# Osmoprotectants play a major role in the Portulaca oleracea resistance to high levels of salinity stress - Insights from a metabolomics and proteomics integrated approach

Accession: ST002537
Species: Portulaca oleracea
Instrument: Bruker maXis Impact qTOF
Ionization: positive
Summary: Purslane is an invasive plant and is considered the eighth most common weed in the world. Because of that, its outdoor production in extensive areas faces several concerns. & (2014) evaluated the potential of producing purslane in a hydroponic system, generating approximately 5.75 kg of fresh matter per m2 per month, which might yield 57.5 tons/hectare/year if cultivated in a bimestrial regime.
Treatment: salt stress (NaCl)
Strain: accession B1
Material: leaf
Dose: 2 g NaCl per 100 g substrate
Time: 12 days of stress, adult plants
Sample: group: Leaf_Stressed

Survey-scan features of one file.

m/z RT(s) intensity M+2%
804.538 103 3.2e3 -
321.206 103 3.6e3 -
639.381 105 5.4e3 21
601.423 106 2.6e4 13
814.558 106 3.2e3 -
288.921 107 3.2e3 -
909.537 108 2.7e3 39
788.542 108 2.5e3 -
813.510 109 2.3e3 -
586.358 111 2.3e3 -
381.297 113 4.6e3 -
600.417 113 2.2e4 -
310.310 114 6.7e3 -
939.546 115 4.0e3 58
790.556 116 2.5e3 -
710.474 117 2.6e3 -
740.521 117 2.6e3 -
336.326 118 2.6e3 -
413.266 120 1.9e4 6
429.240 120 1.4e4 11
834.538 121 9.4e3 23
585.428 121 4.8e3 -
760.511 122 3.2e3 -
391.284 122 2.6e4 7
860.553 124 3.3e3 27
586.433 124 2.6e3 -
954.614 124 2.7e5 16
1095.542 124 2.9e3 34
613.481 124 2.8e3 -
775.533 124 2.8e3 -
959.569 125 3.4e5 15
975.542 125 3.5e4 30
1027.555 125 5.5e3 -
833.517 126 2.9e3 -
850.542 127 4.2e3 -
585.355 128 4.6e3 -
712.490 131 6.6e3 -
762.527 131 5.5e3 24
288.921 131 2.5e3 -
745.500 132 3.7e3 -
573.488 132 3.6e3 -
593.275 132 3.4e3 -
836.553 134 2.5e3 31
360.324 135 3.6e4 4
376.298 135 1.2e4 12
338.342 135 2.3e5 3
321.315 135 1.2e4 -
675.676 135 6.1e3 17
494.566 138 3.8e3 -
476.365 138 2.6e3 -
568.428 139 8.8e4 15
551.425 139 7.7e4 11
459.362 139 3.6e3 -
345.258 139 2.6e3 -
961.585 139 3.6e4 20
956.630 139 3.1e4 24
599.446 140 3.8e3 -
977.559 140 3.7e3 44
591.417 140 2.6e3 -
835.532 141 3.7e3 -
571.440 141 2.7e3 -
852.559 142 5.0e3 18
857.514 142 2.5e3 -
309.279 143 3.8e3 -
419.316 143 3.3e3 -
736.490 144 5.6e3 23
778.538 146 8.3e4 14
688.490 146 2.9e3 -
862.569 146 3.2e3 31
714.506 147 7.1e3 -
800.525 147 1.0e4 -
764.543 148 4.2e3 31
715.509 148 3.7e3 -
747.516 148 3.4e3 -
866.507 148 2.8e3 -
813.490 149 7.2e4 -
815.494 149 1.6e4 22
575.503 149 2.8e3 -
812.554 149 1.6e4 -
797.517 150 3.1e5 12
335.258 150 6.8e3 -
595.472 150 3.1e3 -
1588.020 150 2.5e3 -
792.563 150 7.9e5 11
613.482 150 5.9e4 10
1572.045 150 2.4e4 54
775.535 150 1.1e4 17
1567.089 150 5.7e3 55
865.503 150 4.9e3 -
933.490 150 2.5e3 -
792.984 150 2.4e3 -
793.274 151 3.7e3 -
445.368 151 7.4e4 6
738.528 151 6.8e3 -
307.299 151 3.0e3 -
814.494 152 3.4e4 -
721.501 152 8.5e3 18
463.378 152 4.0e3 -
549.487 152 9.9e3 -
289.289 152 3.1e3 -
